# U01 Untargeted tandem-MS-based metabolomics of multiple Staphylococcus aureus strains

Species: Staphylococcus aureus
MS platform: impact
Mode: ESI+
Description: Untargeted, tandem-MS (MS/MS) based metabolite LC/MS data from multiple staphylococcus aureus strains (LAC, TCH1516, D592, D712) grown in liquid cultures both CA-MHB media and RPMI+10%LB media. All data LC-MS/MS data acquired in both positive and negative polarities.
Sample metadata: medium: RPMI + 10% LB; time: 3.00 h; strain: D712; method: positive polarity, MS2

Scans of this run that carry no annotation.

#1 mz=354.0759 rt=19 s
strong (>30%): 164.9301 174.0139 203.0520
medium (5-30%): 110.0704 156.0438 156.0792 172.0365 173.0332 175.0132 177.0213 204.0537 243.0979 251.1472
weak (<5%): 116.0138 124.9282 180.9030 205.0559 225.1305

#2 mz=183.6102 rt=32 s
strong (>30%): 110.0708
medium (5-30%): 83.0598 91.0528 93.0446
weak (<5%): 86.0949

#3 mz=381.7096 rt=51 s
strong (>30%): 120.0790 129.1008 136.0745 215.1387
medium (5-30%): 84.0786 119.0469 129.0646 130.0498 137.0757 147.0425 165.1023 181.0976 211.1178 239.1499 240.1324 242.0767 259.1032 276.1343

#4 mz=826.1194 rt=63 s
strong (>30%): 188.0701 622.0289
medium (5-30%): 205.0959 623.0347

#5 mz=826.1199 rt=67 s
strong (>30%): 188.0701 622.0297
medium (5-30%): 189.0748 205.0964 623.0350

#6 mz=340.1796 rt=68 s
strong (>30%): 110.0706 155.0930 249.0969 266.1240 288.1094 323.1467
medium (5-30%): 120.0783 130.0498 147.0757 156.0944 227.1018 244.1280 248.1163 248.1779 287.1228 289.1077 305.1342 306.1222

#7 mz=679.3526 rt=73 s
strong (>30%): 155.0923 244.1260 266.1228 323.1458 408.2314 436.2289 679.3585
medium (5-30%): 110.0701 147.0757 186.0872 249.0964 267.1191 271.1810 299.1730 305.1316 401.1913 409.2379 437.2362

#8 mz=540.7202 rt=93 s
strong (>30%): 201.1216
medium (5-30%): 130.0507 145.0558 147.0729 171.0716 185.0546 199.0743 201.0902 217.0810 229.1184 231.1056 245.0785 256.0915 262.0991 300.1182 342.1635 343.1244 502.1825

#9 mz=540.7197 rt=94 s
strong (>30%): 201.1220
medium (5-30%): 120.0809 130.0471 147.0777 156.1011 182.0427 185.0526 199.0766 202.1304 216.0963 217.0838 227.0655 229.1176 245.0792 256.1000 262.0973 286.1479 342.1651

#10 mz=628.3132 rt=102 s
strong (>30%): 244.1647 628.3163
medium (5-30%): 104.0519 129.1002 147.1110 226.1530 245.1655 314.1162 315.1163 315.2040 385.1555

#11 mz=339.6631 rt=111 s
strong (>30%): 110.0702 190.0591 235.0796 304.1008
medium (5-30%): 130.0504 134.0676 165.0796 180.0729 189.0765 215.0928 217.0737 218.0585 236.0966 244.1253 294.1148 305.1015 322.1147 323.1205

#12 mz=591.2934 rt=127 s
strong (>30%): 110.0717 185.0916 187.1082 223.1535 235.0912 332.1475 361.2021 424.7169 591.2979
medium (5-30%): 84.0442 148.0583 240.1441 251.1482 333.1460 379.2140 411.7311 425.2133 522.2140

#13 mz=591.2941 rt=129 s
strong (>30%): 110.0704 157.0968 223.1529 251.1539 332.1439 333.1469 424.7192 591.2936
medium (5-30%): 185.0890 224.1586 235.0954 240.1368 361.2032 379.2106 425.2158 474.2512 484.2053 522.2081

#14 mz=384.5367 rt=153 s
strong (>30%): 110.0707 155.0928 266.1234
medium (5-30%): 84.0434 101.0697 156.0933 181.0975 183.1492 207.1236 217.1174 219.1033 235.1176 237.1241 249.0980 259.1348 315.1491 345.1658 363.1780

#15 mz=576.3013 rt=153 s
strong (>30%): 217.1180 235.1171 266.1234 314.1697 363.1766
medium (5-30%): 110.0705 155.0917 226.1149 236.1181 249.0974 259.1343 315.1695 331.1592 364.1771 419.7197 428.2130 500.2362 573.3109

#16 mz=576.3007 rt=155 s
strong (>30%): 217.1189 235.1181 266.1249 314.1691 363.1768
medium (5-30%): 110.0715 155.0889 183.1452 218.1254 245.1323 259.1334 315.1693 331.1622 364.1801 419.7159 428.2145 500.2398 573.3184

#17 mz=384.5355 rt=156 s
strong (>30%): 110.0701 155.0914 235.1174 266.1245
medium (5-30%): 84.0433 101.0699 181.0940 183.1484 207.1222 208.1068 217.1155 237.1252 249.0967 259.1339 267.1257 315.1538 345.1649 363.1757

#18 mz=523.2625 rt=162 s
strong (>30%): 217.1177 314.1691
medium (5-30%): 183.1493 195.1109 199.1073 211.1442 218.1189 315.1709 332.1445
weak (<5%): 201.1184 244.1380

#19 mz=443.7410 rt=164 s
strong (>30%): 217.1181 235.1163 314.1696 363.1729 391.1715
medium (5-30%): 110.0732 166.0583 183.1469 195.0757 201.1258 207.1208 215.1384 218.1223 236.1169 244.1652 266.1214 276.1062 328.1945

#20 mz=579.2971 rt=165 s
strong (>30%): 217.1182
medium (5-30%): 110.0719 199.1061 209.0918 218.1208 226.1174 235.1186 243.1441 266.1227 314.1716 315.1714 337.1494 354.1754 363.1757 469.2026 500.2362 573.3189
weak (<5%): 579.2980

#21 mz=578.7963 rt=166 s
strong (>30%): 217.1169
medium (5-30%): 110.0702 155.0879 209.0900 218.1229 226.1151 235.1182 243.1457 244.1283 266.1213 314.1724 315.1545 337.1483 354.1771 355.1632 363.1757 469.2022 578.7981

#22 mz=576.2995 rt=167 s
strong (>30%): 217.1170 314.1715 428.2130
medium (5-30%): 110.0704 120.0798 218.1241 226.1177 235.1195 243.1422 245.1242 249.1010 266.1243 315.1736 331.1595 337.1486 363.1762 429.2199 469.2036

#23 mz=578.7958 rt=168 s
strong (>30%): 217.1161
medium (5-30%): 110.0694 129.1007 155.0893 209.0951 218.1232 226.1188 231.0968 235.1152 244.1299 266.1223 314.1707 315.1598 363.1719 429.2172 469.2036 476.2578 500.2331

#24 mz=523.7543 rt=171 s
strong (>30%): 110.0723 217.1171 227.1111 394.1552
medium (5-30%): 129.1010 133.0580 170.0416 197.1284 209.1093 211.1439 218.1258 244.0945 244.1308 314.1666 345.1849 348.1553 376.1473 395.1607

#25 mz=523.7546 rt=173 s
strong (>30%): 110.0716 129.1024 201.1225 217.1183 229.1164 245.1138 394.1583
medium (5-30%): 102.0573 199.1076 218.1204 227.1138 244.0898 244.1253 246.1174 259.0913 314.1696 348.1503 443.2107

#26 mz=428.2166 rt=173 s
strong (>30%): 110.0706 155.0942 217.1182 235.1163 266.1228 269.1061 302.1462 324.6553 363.1750 380.1707 397.1659
medium (5-30%): 101.0709 166.0608 183.1487 197.1254 207.1231 270.1071 380.6688

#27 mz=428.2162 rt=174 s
strong (>30%): 110.0705 217.1184 235.1180 266.1247 269.1075 363.1777 380.1747 397.1647
medium (5-30%): 101.0710 155.0932 166.0599 183.1487 207.1232 241.1107 302.1458 324.6573 380.6756 391.1758

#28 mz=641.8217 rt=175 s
strong (>30%): 217.1192 314.1702
medium (5-30%): 218.1201 235.1188 266.1250 269.1085 302.1469 315.1721 363.1813 380.1700 380.6780 391.1759 397.1682 474.2126 485.2439 573.3167 631.2837 641.8206

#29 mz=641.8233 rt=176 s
strong (>30%): 217.1177 269.1066 314.1687 397.1611
medium (5-30%): 126.0545 166.0607 218.1201 235.1207 244.1308 266.1247 315.1733 363.1769 380.1709 380.6697 391.1700 429.2005 485.2387 631.3079

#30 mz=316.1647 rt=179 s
strong (>30%): 272.1341
medium (5-30%): 112.0852 140.0795 141.1005 157.1125 183.1242 184.1255 195.0760 200.1503 212.1040 213.0872 227.1143 229.1532 255.1068 273.1368
weak (<5%): 185.0902 201.1547 256.1097

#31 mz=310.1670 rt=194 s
strong (>30%): 120.0851 147.1139 217.1288 244.1680
medium (5-30%): 84.0911 104.0481 129.1070 130.0695 180.1212 195.0892 206.0950 209.0822 218.1276 226.1511 227.1628 245.1357 255.1140 300.1696

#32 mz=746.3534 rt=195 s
strong (>30%): 217.1332 244.1656 682.3566 746.3596
medium (5-30%): 147.1117 218.1373 226.1568 244.1321 245.1262 245.1694 259.0759 292.1292 356.1263 475.2002 488.2902 683.3616
weak (<5%): 129.1038 328.1383

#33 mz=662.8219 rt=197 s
strong (>30%): 203.1006 231.0955 245.0743 253.1282 346.1226 605.2966 662.8240
medium (5-30%): 102.0520 110.0704 185.0921 199.0695 235.1178 274.1455 328.1157 329.0949 398.1184 494.2848 609.3301

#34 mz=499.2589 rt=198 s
strong (>30%): 217.1174 314.1703 346.1528 363.1794 446.2154 474.2103
medium (5-30%): 110.0710 155.0908 181.0964 191.0801 209.0946 218.1198 266.1234 315.1767 318.1557 347.1580 364.1850 475.2146

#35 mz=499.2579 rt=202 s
strong (>30%): 217.1185 314.1695 346.1521 363.1793 474.2091
medium (5-30%): 110.0712 155.0919 191.0801 199.1067 215.1378 240.1368 266.1199 315.1732 347.1555 369.1917 446.2123 447.2118 475.2160

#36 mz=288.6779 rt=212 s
strong (>30%): 110.0698 178.1310 223.1508
medium (5-30%): 83.0539 93.0444 95.0563 111.0682 116.0686 138.0603 179.1343 206.1292 224.1555 251.1458 252.1441
weak (<5%): 181.1200 183.1510

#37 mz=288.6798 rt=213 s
strong (>30%): 110.0690 178.1316 223.1541
medium (5-30%): 95.0596 116.0697 179.1323 224.1542 251.1488
weak (<5%): 111.0737 206.1269

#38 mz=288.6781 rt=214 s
strong (>30%): 110.0694 178.1319 223.1534
medium (5-30%): 116.0723 206.1245 224.1600 251.1476
weak (<5%): 93.0427 95.0569 111.0701 138.0684 179.1342 252.1462

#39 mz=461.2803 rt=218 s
strong (>30%): 110.0662 157.0956 223.1580 229.1523 251.1465 263.1414 360.1891
medium (5-30%): 169.1333 178.1302 183.1520 197.1203 205.1051 230.1637 245.1257 264.1423 284.1145 361.1994 461.2791

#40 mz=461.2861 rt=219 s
strong (>30%): 110.0680 223.1578 229.1608 251.1481 263.1376 360.1954
medium (5-30%): 101.0689 111.0701 157.0866 169.1330 178.1319 197.1343 205.1075 206.1269 211.1407 264.1292 348.1875 361.2009

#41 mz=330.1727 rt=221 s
strong (>30%): 120.0782 141.1029 143.1190 217.1394 218.1331 225.1006 245.1181
medium (5-30%): 84.0436 102.0486 121.0777 148.0673 152.0901 169.0951 171.1129 197.1256 207.0921 208.0755 227.0968

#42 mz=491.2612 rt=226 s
strong (>30%): 136.0708 199.1063 227.0977 229.1542 344.1852
medium (5-30%): 120.0853 129.0994 137.0815 155.0680 183.1152 183.1530 213.1241 217.1289 229.1139 230.1580 235.1350 245.1208 263.1367

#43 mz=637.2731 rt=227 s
strong (>30%): 229.1531 314.1709
medium (5-30%): 213.0785 217.1090 219.0830 230.1014 230.1470 230.1707 261.0971 289.0854 315.1670 326.2052 345.1013
weak (<5%): 171.0747

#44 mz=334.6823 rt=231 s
strong (>30%): 156.1019 167.0814 201.1238 212.1034 229.1534
medium (5-30%): 86.0968 125.0707 139.0865 141.1016 166.0862 183.1101 183.1462 184.1058 195.0751 202.1244 239.1390 267.1351 309.1461

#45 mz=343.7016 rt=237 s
strong (>30%): 112.0866 155.0811 169.1057 186.1350 197.1043 214.1294 229.1530
medium (5-30%): 120.0792 127.0856 140.0814 154.0953 156.0801 157.1069 170.1057 215.1316 217.1336 274.1522 311.1814

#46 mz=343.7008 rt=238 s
strong (>30%): 112.0872 169.1069 186.1349 197.1033 214.1289 217.1367 229.1529
medium (5-30%): 127.0854 140.0806 154.1023 155.0816 156.0824 157.1098 187.1384 198.1007 215.1366 294.1539 311.1804

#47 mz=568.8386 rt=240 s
strong (>30%): 226.1183 230.1136 468.2449
medium (5-30%): 129.1013 133.0588 198.1207 213.0875 227.1239 231.1167 243.1367 339.2007 469.2508
weak (<5%): 340.2036 440.2499

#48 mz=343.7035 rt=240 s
strong (>30%): 112.0844 155.0805 169.1080 186.1326 197.0994 214.1254
medium (5-30%): 113.0721 120.0763 127.0832 139.0990 154.0998 157.0990 170.1094 187.1361 217.1290 225.0921 229.1528 311.1693

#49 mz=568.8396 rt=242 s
strong (>30%): 226.1206 230.1144 468.2508
medium (5-30%): 129.1030 133.0612 198.1271 213.0884 231.1169 339.2041 469.2523
weak (<5%): 227.1249 243.1390 340.2137 356.2228 440.2621

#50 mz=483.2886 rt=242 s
strong (>30%): 183.1478 211.1414 215.1395
medium (5-30%): 126.0542 155.0753 184.1019 185.0952 195.1097 216.1483 230.1045 284.1236 294.1786 308.1857 312.1884 313.1521 409.2053 409.2523 426.2619

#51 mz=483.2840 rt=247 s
strong (>30%): 183.1476 215.1374
medium (5-30%): 86.0923 126.0587 167.1191 171.1142 197.1292 211.1434 212.0966 216.1409 261.1754 284.1221 308.1940 312.1890 391.2351 409.2409 426.2650 440.2277

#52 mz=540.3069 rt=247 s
strong (>30%): 200.1395 215.1393
medium (5-30%): 141.1009 155.1165 167.1183 183.1125 183.1478 195.1141 211.1431 216.1393 228.1341 230.1135 294.1818 308.1971 312.1928 391.2299 409.2486 537.3051

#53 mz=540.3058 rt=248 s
strong (>30%): 200.1385 215.1369
medium (5-30%): 141.1009 155.1167 183.1122 183.1467 195.1114 201.1415 211.1384 216.1380 228.1299 230.1145 308.1934 312.1923 391.2292 409.2399 426.2636 537.2943

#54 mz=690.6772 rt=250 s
strong (>30%): 226.1199 269.1063 331.1621 428.2155 429.2175
medium (5-30%): 120.0788 195.1131 235.1192 278.1513 296.1624 323.1746 380.1667 395.2324 397.1634 485.2460 673.3535 682.3546 682.8447

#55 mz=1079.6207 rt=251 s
strong (>30%): 638.3515 852.4574 853.4821 865.4820
medium (5-30%): 228.1327 308.1977 325.1968 409.2381 444.2383 537.3214 620.3421 621.3604 636.3729 639.3348 764.4082 852.6303 854.4698 866.4618

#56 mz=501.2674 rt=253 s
strong (>30%): 136.0731 169.1321 181.0947 197.1261 215.1391 292.1304
medium (5-30%): 127.0859 155.0798 209.0841 216.1455 227.1017 230.1103 240.0955 258.1060 272.1589 275.1003 367.2377 421.1741

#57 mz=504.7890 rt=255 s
strong (>30%): 226.1201 230.1142 339.2019 468.2495
medium (5-30%): 133.0588 136.0751 169.1350 197.1296 198.1263 213.0859 214.1518 215.1373 227.1172 229.1530 231.1188 325.1874 438.2688 469.2562

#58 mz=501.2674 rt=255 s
strong (>30%): 136.0769 169.1335 181.0920 215.1397 226.1191 230.1114 468.2437
medium (5-30%): 115.0856 155.0806 197.1270 213.0835 242.1486 292.1289 307.1766 325.1808 337.1577 339.2010 438.2754

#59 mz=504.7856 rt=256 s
strong (>30%): 213.0864 226.1168 230.1134 325.1821 339.1981 468.2402
medium (5-30%): 115.0845 136.0768 169.1302 197.1248 198.1303 215.1394 229.1472 231.1102 243.1407 410.2890 438.2692 451.2388

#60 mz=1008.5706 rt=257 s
strong (>30%): 567.3065 680.3929 779.4509 780.4621 1008.5667
medium (5-30%): 197.1259 226.1172 230.1098 325.1843 438.2664 468.2400 568.3038 581.3190 652.3921 681.4020 682.3928 751.4554 781.4791
